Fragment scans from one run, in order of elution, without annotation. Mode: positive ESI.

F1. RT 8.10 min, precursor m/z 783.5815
195.0623 / 107
226.9452 / 111
293.1747 / 85
362.9252 / 82
386.2743 / 118
401.2226 / 74
402.2757 / 84
403.2062 / 89
403.2829 / 1000
404.2856 / 485
406.2972 / 82
407.2709 / 185
407.9878 / 85
464.9136 / 75
488.8583 / 89
663.7551 / 85
688.1400 / 72
781.4822 / 87

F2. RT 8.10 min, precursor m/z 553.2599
105.0694 / 158
107.9634 / 102
194.9317 / 107
209.0837 / 138
220.1266 / 105
224.9330 / 96
246.8960 / 109
253.1455 / 114
262.9178 / 196
269.1403 / 169
309.0837 / 100
346.2683 / 138
369.1811 / 105
385.2832 / 134
417.3712 / 129
517.3167 / 116
551.3550 / 100
553.2544 / 1000

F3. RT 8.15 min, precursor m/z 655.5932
154.0939 / 155
239.1189 / 134
293.1376 / 226
305.9710 / 142
337.1235 / 131
339.1252 / 136
339.2870 / 1000
340.2967 / 346
340.3431 / 158
341.2896 / 232
357.9722 / 185
385.1704 / 139
401.2630 / 166
426.8782 / 144
453.3241 / 172
586.3339 / 134
630.4770 / 169
653.3273 / 131

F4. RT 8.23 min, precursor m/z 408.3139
108.0430 / 376
109.0515 / 203
111.0789 / 174
122.0566 / 266
136.0731 / 370
137.0866 / 155
159.1167 / 196
178.1199 / 339
183.0613 / 215
193.1376 / 174
206.1484 / 516
219.1322 / 161
221.1105 / 158
250.1771 / 1000
251.1825 / 165
266.1761 / 576
334.8935 / 190
344.2449 / 177

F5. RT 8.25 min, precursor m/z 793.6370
122.0558 / 169
178.1217 / 206
221.1745 / 1000
222.1812 / 403
250.1790 / 986
251.1795 / 240
266.1687 / 471
267.1761 / 274
305.2324 / 186
362.3002 / 403
363.3046 / 251
386.9092 / 200
406.2890 / 300
407.2920 / 174
408.3117 / 374
519.8854 / 177
546.9560 / 214
594.8052 / 183

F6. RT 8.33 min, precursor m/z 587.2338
407.2410 / 59
455.2074 / 56
456.2186 / 63
476.8679 / 55
482.2022 / 64
484.2321 / 106
502.2558 / 62
511.2092 / 118
512.2172 / 71
513.2155 / 55
527.2059 / 98
528.2131 / 138
543.2407 / 144
544.2198 / 63
544.2543 / 73
573.4377 / 65
577.1275 / 63
587.2309 / 1000

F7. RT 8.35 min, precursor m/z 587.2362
159.0519 / 56
226.9465 / 46
279.1276 / 44
315.0818 / 50
337.1563 / 47
367.1729 / 50
411.1903 / 46
418.7633 / 44
483.2142 / 50
513.2515 / 53
514.2258 / 47
527.2031 / 73
528.2072 / 92
543.2371 / 125
545.2556 / 91
559.2416 / 45
560.2466 / 48
587.2289 / 1000

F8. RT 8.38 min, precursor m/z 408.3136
92.0900 / 163
108.0439 / 160
109.0995 / 153
126.0502 / 142
136.0721 / 499
150.0857 / 150
151.0893 / 173
164.1063 / 341
172.0209 / 148
178.1197 / 303
189.0826 / 163
206.1529 / 188
221.1743 / 224
250.1761 / 1000
266.1728 / 211
303.0497 / 140
336.3303 / 176
390.3032 / 165

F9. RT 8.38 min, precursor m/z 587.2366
129.9862 / 53
158.9603 / 99
226.9486 / 99
227.0989 / 64
229.0917 / 59
233.1155 / 61
269.1368 / 51
279.1171 / 72
483.2114 / 88
485.2344 / 71
499.2198 / 73
511.2100 / 63
528.2122 / 83
529.2159 / 70
543.2460 / 110
544.2478 / 74
564.6254 / 57
587.2293 / 1000

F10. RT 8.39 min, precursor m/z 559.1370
172.0940 / 141
174.0813 / 84
200.9513 / 94
218.9174 / 101
226.9566 / 79
229.1279 / 88
275.0820 / 111
285.2986 / 79
288.9230 / 96
309.1779 / 98
330.8852 / 94
336.8780 / 111
359.1548 / 96
362.0193 / 75
418.8684 / 101
499.2575 / 81
518.1948 / 99
559.1298 / 1000

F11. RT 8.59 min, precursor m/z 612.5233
227.9455 / 164
235.1467 / 164
239.2391 / 188
257.1188 / 194
257.2433 / 164
271.1387 / 170
272.8651 / 200
288.9170 / 167
289.1470 / 158
297.2030 / 612
326.2317 / 194
342.8952 / 194
358.2841 / 161
389.1599 / 151
448.8428 / 155
495.6976 / 173
513.5030 / 170
612.5157 / 1000

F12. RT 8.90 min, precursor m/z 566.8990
158.9627 / 271
163.9369 / 95
207.1274 / 89
226.9502 / 1000
228.9490 / 101
230.9317 / 131
237.0996 / 81
255.1142 / 87
294.8930 / 117
294.9381 / 117
339.2401 / 111
431.1829 / 85
489.8019 / 115
532.3646 / 107
532.8600 / 99
533.8615 / 117
564.3787 / 99
565.2944 / 93

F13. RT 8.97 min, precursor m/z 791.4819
184.0646 / 511
226.9534 / 1000
243.9333 / 600
244.9297 / 578
294.9355 / 544
331.2293 / 522
362.9420 / 689
393.2735 / 578
447.9077 / 656
449.0580 / 556
449.9272 / 589
486.9326 / 533
489.9059 / 567
516.2662 / 522
540.8998 / 589
732.4922 / 578
787.5574 / 578
787.9649 / 644

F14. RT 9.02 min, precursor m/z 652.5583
135.0050 / 174
189.1604 / 161
227.9512 / 225
228.9649 / 181
242.9294 / 356
243.9487 / 185
263.1206 / 164
284.2806 / 174
286.2739 / 154
294.9351 / 211
330.2464 / 185
397.3127 / 174
406.2482 / 161
419.1612 / 168
466.2309 / 198
493.2629 / 158
530.4753 / 185
652.5606 / 1000

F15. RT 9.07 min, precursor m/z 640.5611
123.0387 / 440
144.1026 / 474
158.9589 / 595
161.0534 / 466
167.1462 / 474
193.1657 / 457
195.1705 / 483
200.9797 / 509
263.2697 / 776
267.2639 / 663
297.2046 / 1000
298.2092 / 543
298.9103 / 509
301.9216 / 560
403.8460 / 448
430.9127 / 440
535.2727 / 569
566.8034 / 457

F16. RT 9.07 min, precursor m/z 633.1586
205.0830 / 129
216.9199 / 165
218.9206 / 203
226.9495 / 1000
237.1593 / 174
291.8986 / 126
294.9333 / 135
348.8842 / 144
362.9233 / 124
367.2488 / 144
417.2940 / 144
475.3692 / 162
502.2775 / 141
502.3087 / 132
556.8173 / 144
573.3322 / 150
580.8045 / 153
630.3114 / 126

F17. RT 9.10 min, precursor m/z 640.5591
151.0727 / 138
171.0647 / 140
195.1746 / 118
197.1388 / 120
209.1560 / 131
226.9435 / 129
240.9319 / 123
262.2457 / 118
267.2650 / 179
285.2810 / 127
297.2042 / 584
298.2144 / 250
326.1606 / 116
356.2965 / 123
440.3213 / 129
518.4864 / 162
638.5614 / 158
640.5501 / 1000

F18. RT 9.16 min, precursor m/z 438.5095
103.0149 / 905
128.9535 / 921
186.2254 / 714
214.2477 / 1000
215.2608 / 921
222.9135 / 1000
226.9526 / 985
242.2799 / 413
243.2753 / 778
270.3165 / 826
286.1596 / 270
309.1672 / 857
351.1846 / 556
373.2757 / 587
407.1675 / 603
435.7549 / 492

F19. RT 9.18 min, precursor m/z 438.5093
165.0892 / 32
169.0455 / 40
214.2493 / 50
215.2555 / 48
235.1257 / 27
242.2847 / 60
245.0422 / 26
262.1635 / 53
263.1333 / 39
290.1704 / 39
293.1341 / 47
316.1566 / 46
337.2001 / 46
371.1725 / 32
438.5042 / 1000

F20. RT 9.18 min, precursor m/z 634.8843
119.0834 / 204
147.1214 / 186
158.9628 / 234
165.1608 / 195
173.1335 / 281
226.9515 / 1000
227.9554 / 246
265.1624 / 175
270.1373 / 177
283.2139 / 177
294.9363 / 177
298.9174 / 172
306.2111 / 172
331.2235 / 249
359.2574 / 340
384.9633 / 198
498.2495 / 195
633.1731 / 177

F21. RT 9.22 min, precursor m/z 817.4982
216.9295 / 589
226.9530 / 1000
300.0741 / 554
301.2094 / 491
336.9376 / 429
360.3276 / 759
362.9187 / 446
393.3025 / 455
445.1610 / 482
446.8911 / 482
447.3177 / 527
479.0859 / 438
483.0187 / 438
515.2644 / 688
543.2859 / 670
613.3929 / 679
615.4500 / 455
655.7087 / 446

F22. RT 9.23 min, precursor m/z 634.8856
123.0405 / 123
158.9633 / 202
160.9648 / 107
223.0979 / 158
226.9506 / 1000
227.9498 / 121
293.9553 / 118
296.8834 / 144
301.1437 / 111
305.2258 / 132
321.1331 / 130
337.2872 / 116
361.1451 / 118
362.9417 / 130
393.3019 / 121
495.4583 / 146
532.3569 / 111
631.5654 / 109

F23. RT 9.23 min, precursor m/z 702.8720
138.0186 / 130
158.9644 / 307
210.9496 / 143
226.9519 / 1000
227.9605 / 125
294.9394 / 419
329.1137 / 141
352.8502 / 156
360.3158 / 133
362.9238 / 359
364.8952 / 156
365.1335 / 159
393.2942 / 143
411.8920 / 128
429.1501 / 148
435.8965 / 138
437.2313 / 138
457.2851 / 143

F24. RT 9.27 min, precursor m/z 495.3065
90.9749 / 250
129.9857 / 235
158.9623 / 1000
216.9394 / 235
218.9343 / 355
223.2071 / 230
227.0291 / 330
239.0037 / 215
265.1771 / 230
270.0279 / 255
287.1157 / 255
352.1016 / 295
357.1479 / 295
380.1734 / 310
405.2571 / 265
429.2930 / 230
463.7622 / 245
464.2424 / 280

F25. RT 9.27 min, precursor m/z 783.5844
158.9622 / 54
184.0749 / 54
188.0816 / 46
226.9490 / 73
265.9620 / 48
294.9344 / 47
301.1323 / 100
327.9582 / 56
336.9375 / 77
362.9273 / 48
393.2970 / 1000
394.3008 / 250
395.3014 / 82
413.2642 / 553
413.3175 / 60
414.2676 / 228
414.3256 / 48
415.2773 / 58

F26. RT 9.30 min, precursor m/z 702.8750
108.0833 / 170
158.9626 / 303
200.9541 / 132
224.9328 / 164
226.9499 / 1000
227.9575 / 142
279.0872 / 167
294.9438 / 256
311.1968 / 211
315.1449 / 170
362.9283 / 211
363.9341 / 164
364.9219 / 129
393.3058 / 167
413.2139 / 167
429.3151 / 180
430.8421 / 145
660.7994 / 132

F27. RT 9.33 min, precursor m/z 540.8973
132.9989 / 217
150.1276 / 155
161.9794 / 144
165.0945 / 196
184.8922 / 144
200.9525 / 1000
226.9466 / 210
226.9886 / 161
237.1045 / 161
265.1561 / 158
265.9629 / 189
270.9741 / 148
297.2787 / 161
330.8969 / 148
336.9225 / 361
371.1614 / 172
375.9463 / 175
404.9232 / 161

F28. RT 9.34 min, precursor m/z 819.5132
200.9538 / 88
226.9517 / 159
294.9404 / 103
333.2431 / 88
343.2608 / 123
369.2772 / 171
394.2575 / 88
428.2403 / 107
431.9094 / 105
438.9067 / 117
448.1693 / 92
448.3505 / 96
481.7914 / 105
518.2770 / 98
518.3182 / 92
675.5442 / 98
760.5448 / 88
819.5018 / 1000

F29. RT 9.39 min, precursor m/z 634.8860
90.9705 / 100
119.0493 / 122
158.9639 / 263
161.0937 / 104
226.9501 / 1000
228.9577 / 98
268.9770 / 145
277.1457 / 139
294.9386 / 110
295.9378 / 104
311.1408 / 104
336.3378 / 112
362.9150 / 188
374.8543 / 114
430.9125 / 108
432.9060 / 98
570.3337 / 110
632.4714 / 178

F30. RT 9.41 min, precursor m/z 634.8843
133.1017 / 158
158.9632 / 342
174.9355 / 134
183.1448 / 115
200.9510 / 112
226.8738 / 117
226.9517 / 1000
228.9570 / 141
277.1088 / 134
294.9384 / 333
362.9228 / 206
365.1914 / 115
463.9133 / 127
504.8532 / 136
520.4299 / 122
594.8488 / 151
615.5183 / 127
632.3601 / 136

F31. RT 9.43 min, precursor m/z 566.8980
158.9636 / 471
164.0803 / 88
173.0795 / 95
211.0940 / 76
226.7780 / 92
226.9515 / 1000
265.0969 / 93
280.8986 / 85
295.0993 / 78
310.9373 / 78
345.2058 / 81
365.1802 / 104
387.2462 / 101
419.3163 / 78
429.1746 / 97
461.2299 / 92
505.3321 / 102
565.3409 / 79

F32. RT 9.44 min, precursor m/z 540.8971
135.0018 / 130
137.0290 / 115
141.0559 / 113
158.9635 / 118
177.0901 / 154
184.8862 / 118
200.9529 / 1000
265.9530 / 118
271.0271 / 140
274.2771 / 150
336.9326 / 113
338.9668 / 147
393.2534 / 110
407.2640 / 110
485.0500 / 135
538.5890 / 142
539.2112 / 120
539.2574 / 142

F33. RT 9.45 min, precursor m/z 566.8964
135.0056 / 126
158.9641 / 560
159.9671 / 89
160.9705 / 99
177.0961 / 107
206.1594 / 73
226.9515 / 1000
227.9613 / 71
231.9237 / 77
279.1447 / 87
283.1222 / 85
294.9262 / 99
315.1636 / 93
362.8542 / 105
362.9224 / 85
426.0610 / 130
532.8824 / 89
565.2802 / 91

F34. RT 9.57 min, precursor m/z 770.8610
104.1092 / 210
158.9665 / 231
167.0173 / 170
184.0745 / 322
226.9530 / 1000
227.9512 / 195
294.9338 / 234
295.9367 / 161
301.1331 / 182
362.8563 / 173
362.9287 / 468
363.9213 / 158
363.9429 / 204
406.9426 / 185
430.9110 / 568
446.1689 / 146
498.8954 / 216
586.8671 / 179

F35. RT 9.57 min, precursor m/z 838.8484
158.9648 / 145
200.9539 / 191
216.9283 / 198
226.9504 / 1000
259.9152 / 145
294.9383 / 145
336.9240 / 238
336.9617 / 151
362.9277 / 451
404.9217 / 157
430.9154 / 648
431.9122 / 154
443.1599 / 173
498.8981 / 309
498.9299 / 225
624.8011 / 185
772.8252 / 219
799.2045 / 173

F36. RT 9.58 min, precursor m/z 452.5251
155.1055 / 836
183.0533 / 918
186.2172 / 705
224.1393 / 737
228.2669 / 803
230.0715 / 721
242.2798 / 803
267.1584 / 737
301.1434 / 803
333.3147 / 1000
335.1886 / 688
365.1991 / 868
379.1274 / 721
379.2010 / 885
391.1643 / 934
413.2740 / 819
414.2740 / 770
415.2021 / 819

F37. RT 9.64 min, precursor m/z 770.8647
133.0835 / 140
158.9632 / 157
167.0714 / 69
175.9505 / 74
193.1185 / 72
200.9569 / 67
226.9516 / 1000
227.9543 / 114
243.9464 / 70
267.1163 / 76
294.9411 / 114
362.9253 / 481
430.9120 / 353
430.9948 / 74
458.1068 / 67
566.9022 / 72
634.7101 / 73
702.7713 / 82

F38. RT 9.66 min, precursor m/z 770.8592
184.0719 / 190
189.0412 / 97
226.9500 / 1000
227.9558 / 228
294.9431 / 334
362.9255 / 171
363.9409 / 102
364.9273 / 87
388.9785 / 84
404.9293 / 84
414.2735 / 107
418.0492 / 97
419.8619 / 93
430.9107 / 503
432.9197 / 103
437.2012 / 97
498.8984 / 116
518.8145 / 82

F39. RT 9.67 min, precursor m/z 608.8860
150.0464 / 168
193.0877 / 149
200.9525 / 657
202.9901 / 187
213.2505 / 224
226.9485 / 235
268.9638 / 149
270.9793 / 222
334.9150 / 173
336.9275 / 1000
337.9315 / 159
340.9037 / 173
379.9102 / 151
381.3040 / 168
404.9168 / 584
430.9362 / 146
472.9024 / 200
605.4965 / 146

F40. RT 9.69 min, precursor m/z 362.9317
90.9734 / 286
122.9743 / 163
123.0825 / 260
156.9450 / 132
158.9654 / 1000
226.9532 / 282
232.0528 / 97
240.0544 / 185
242.0551 / 242
243.2657 / 79
249.1551 / 198
249.1928 / 233
303.1427 / 194
351.2028 / 211
356.3235 / 260
359.2069 / 106
361.1974 / 176
361.2466 / 137

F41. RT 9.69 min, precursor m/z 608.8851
193.0877 / 142
200.9514 / 440
226.9475 / 373
249.1551 / 216
276.9397 / 117
294.9383 / 122
295.1537 / 122
335.7751 / 129
336.9267 / 1000
338.9247 / 159
362.9304 / 209
404.9164 / 182
405.9111 / 114
469.1875 / 127
472.9014 / 129
479.2331 / 114
540.8770 / 134
579.7194 / 114

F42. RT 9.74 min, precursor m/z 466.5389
107.9676 / 117
128.9584 / 55
200.9517 / 69
204.1409 / 70
205.0974 / 81
226.9514 / 78
242.2786 / 88
270.3287 / 105
271.3145 / 66
279.1575 / 63
294.3177 / 76
333.1305 / 66
400.1634 / 85
407.2530 / 65
413.1661 / 56
427.2566 / 69
449.2190 / 59
466.5342 / 1000

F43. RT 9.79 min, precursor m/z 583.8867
158.9639 / 170
223.0907 / 135
226.9511 / 1000
243.9422 / 212
294.9337 / 127
310.9107 / 151
310.9423 / 119
311.9310 / 130
362.9219 / 292
378.9280 / 141
382.3040 / 130
391.2411 / 122
404.9278 / 130
410.1627 / 119
451.3016 / 127
451.8683 / 151
477.2945 / 170
510.8157 / 138

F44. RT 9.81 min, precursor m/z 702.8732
200.9582 / 90
225.9413 / 109
226.9502 / 1000
236.1258 / 73
251.1275 / 87
287.1554 / 71
294.9365 / 197
338.1189 / 77
359.2053 / 73
362.9248 / 200
394.2937 / 73
430.9147 / 160
431.9246 / 89
438.1902 / 92
466.5327 / 93
476.9030 / 99
510.8648 / 73
701.3168 / 74

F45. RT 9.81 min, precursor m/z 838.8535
158.9633 / 542
174.9451 / 163
226.9493 / 728
229.9707 / 183
294.9312 / 286
336.9343 / 173
362.9223 / 788
363.9382 / 186
369.1364 / 206
398.8911 / 179
430.9137 / 1000
431.9139 / 179
498.9016 / 399
514.2711 / 166
566.8868 / 183
570.9716 / 183
694.4979 / 179
774.5350 / 203

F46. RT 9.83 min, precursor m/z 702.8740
135.0026 / 57
158.9597 / 53
189.0824 / 65
200.9595 / 65
226.9504 / 1000
254.1053 / 56
276.9398 / 60
294.9373 / 154
347.2941 / 67
353.2722 / 53
362.8507 / 56
362.9254 / 232
363.9184 / 58
404.9055 / 55
430.9224 / 141
451.8788 / 56
498.8300 / 53
566.8021 / 53

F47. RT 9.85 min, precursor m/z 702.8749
158.9632 / 226
197.9810 / 64
216.7534 / 64
226.9516 / 1000
228.9600 / 72
229.9699 / 79
270.9791 / 67
276.9346 / 66
294.9439 / 164
295.1655 / 90
347.1846 / 68
362.9228 / 260
430.9126 / 70
450.2495 / 67
466.5427 / 69
545.5121 / 73
602.3649 / 79
635.9064 / 83

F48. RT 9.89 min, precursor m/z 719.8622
226.9507 / 1000
241.0027 / 135
242.9283 / 147
243.9398 / 207
294.9402 / 182
310.9379 / 132
361.3120 / 145
362.9247 / 147
378.9206 / 471
382.3086 / 155
394.2335 / 147
420.8835 / 147
430.9087 / 135
433.3620 / 155
458.4185 / 175
466.5462 / 135
467.5394 / 165
567.4244 / 135

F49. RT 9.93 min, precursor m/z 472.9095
107.9676 / 121
113.0617 / 157
129.9841 / 157
135.0039 / 212
158.9640 / 154
181.0827 / 198
200.9540 / 1000
256.1595 / 140
266.9639 / 165
268.9413 / 110
270.9777 / 159
336.9240 / 209
361.3159 / 157
362.3380 / 113
375.9497 / 118
470.3365 / 124
471.2303 / 173
471.3234 / 151

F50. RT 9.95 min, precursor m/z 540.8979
158.9608 / 119
191.0278 / 146
200.9258 / 100
200.9525 / 1000
201.9483 / 117
226.9493 / 394
265.9532 / 126
268.2983 / 119
272.9209 / 107
282.2812 / 141
310.9160 / 126
313.8812 / 107
335.1743 / 107
336.9287 / 136
340.8969 / 119
366.9128 / 114
375.3281 / 134
389.8393 / 168

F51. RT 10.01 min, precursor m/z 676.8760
200.9545 / 405
221.1548 / 170
226.9522 / 562
265.9691 / 288
266.9697 / 209
268.9592 / 163
336.9267 / 1000
347.0049 / 186
401.9197 / 170
402.9817 / 167
404.9119 / 758
430.9082 / 167
442.9044 / 167
447.9109 / 170
466.5364 / 232
466.5705 / 268
472.9037 / 611
607.5505 / 183

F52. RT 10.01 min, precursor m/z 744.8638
137.0103 / 130
158.9633 / 146
200.9520 / 458
202.9505 / 142
226.9602 / 293
227.9512 / 195
231.0929 / 133
242.9214 / 130
251.9937 / 128
310.9349 / 151
336.9260 / 1000
352.9021 / 133
362.9244 / 172
363.2809 / 167
378.9142 / 144
502.8742 / 158
527.3858 / 140
708.4482 / 158

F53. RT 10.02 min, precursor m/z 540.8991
129.9951 / 142
135.0050 / 146
197.9773 / 171
200.9511 / 1000
216.9429 / 142
227.1167 / 209
252.8759 / 161
268.9685 / 184
272.9240 / 215
298.9268 / 244
321.0757 / 180
337.0493 / 142
342.8210 / 203
367.2098 / 146
383.1875 / 155
408.8960 / 184
432.3175 / 209
454.2595 / 177

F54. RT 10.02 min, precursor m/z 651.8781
90.9741 / 198
158.9618 / 460
208.1032 / 190
209.0747 / 172
226.9518 / 1000
231.0959 / 149
242.9257 / 414
243.9357 / 213
291.1875 / 172
294.9419 / 181
295.0992 / 152
339.2744 / 178
371.1752 / 164
398.8750 / 155
430.9035 / 236
430.9324 / 158
591.3786 / 170
649.4648 / 172

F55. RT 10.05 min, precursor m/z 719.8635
174.9489 / 340
200.9509 / 203
226.9512 / 1000
240.9160 / 152
242.9218 / 155
242.9467 / 235
243.9379 / 184
244.9858 / 152
310.9253 / 323
311.9310 / 190
312.9196 / 152
362.9266 / 174
379.9260 / 249
380.9548 / 163
401.9164 / 163
448.8261 / 155
466.5377 / 160
472.9001 / 160

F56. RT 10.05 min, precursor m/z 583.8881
141.0159 / 149
158.9647 / 293
173.1373 / 138
192.9472 / 132
200.9566 / 218
226.9525 / 1000
237.1101 / 141
242.9312 / 147
243.9399 / 302
244.9905 / 178
257.9237 / 152
332.8866 / 164
381.2933 / 167
393.2932 / 187
395.8945 / 132
469.1584 / 187
530.8109 / 170
581.8358 / 227

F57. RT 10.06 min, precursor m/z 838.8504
158.9593 / 249
181.0425 / 176
200.9508 / 126
226.9547 / 471
242.9252 / 159
259.1271 / 133
276.9042 / 123
294.9401 / 416
295.9367 / 140
362.9253 / 594
364.8692 / 126
429.7899 / 142
430.9169 / 1000
498.8983 / 249
499.9088 / 155
501.4306 / 138
634.7964 / 142
650.8620 / 147

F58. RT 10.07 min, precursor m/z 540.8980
131.0026 / 128
132.9896 / 131
135.0076 / 156
158.9615 / 173
177.1090 / 128
200.9521 / 1000
201.9458 / 262
202.9539 / 164
216.9200 / 178
226.9499 / 150
246.8930 / 136
248.8859 / 189
250.9056 / 164
266.8566 / 131
269.8592 / 153
282.2784 / 161
334.8761 / 148
357.1478 / 136

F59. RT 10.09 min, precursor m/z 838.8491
122.1174 / 137
226.9503 / 679
228.9519 / 140
277.9245 / 150
294.9381 / 336
325.0571 / 140
362.9263 / 809
363.9243 / 226
430.9149 / 1000
431.9153 / 237
476.0586 / 130
495.8390 / 181
498.8304 / 155
498.8979 / 575
501.8842 / 130
671.6684 / 165
701.5739 / 130
705.8343 / 132

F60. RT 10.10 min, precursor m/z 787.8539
136.1150 / 226
158.9625 / 274
200.9523 / 312
226.9522 / 1000
243.9420 / 181
333.9547 / 219
351.9645 / 226
378.9117 / 333
379.9092 / 215
380.0270 / 198
394.1932 / 208
430.9020 / 250
447.9054 / 469
513.0968 / 184
517.9181 / 177
539.2712 / 198
607.5067 / 222
727.4514 / 201

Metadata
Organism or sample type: Acropora yongei
Acquired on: maXis
Study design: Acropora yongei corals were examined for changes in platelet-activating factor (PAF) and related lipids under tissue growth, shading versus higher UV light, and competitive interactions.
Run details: extract: 70% methanol; method: C18 UPLC, positive ESI, maXis Q-TOF; material: coral tissue extract
Study: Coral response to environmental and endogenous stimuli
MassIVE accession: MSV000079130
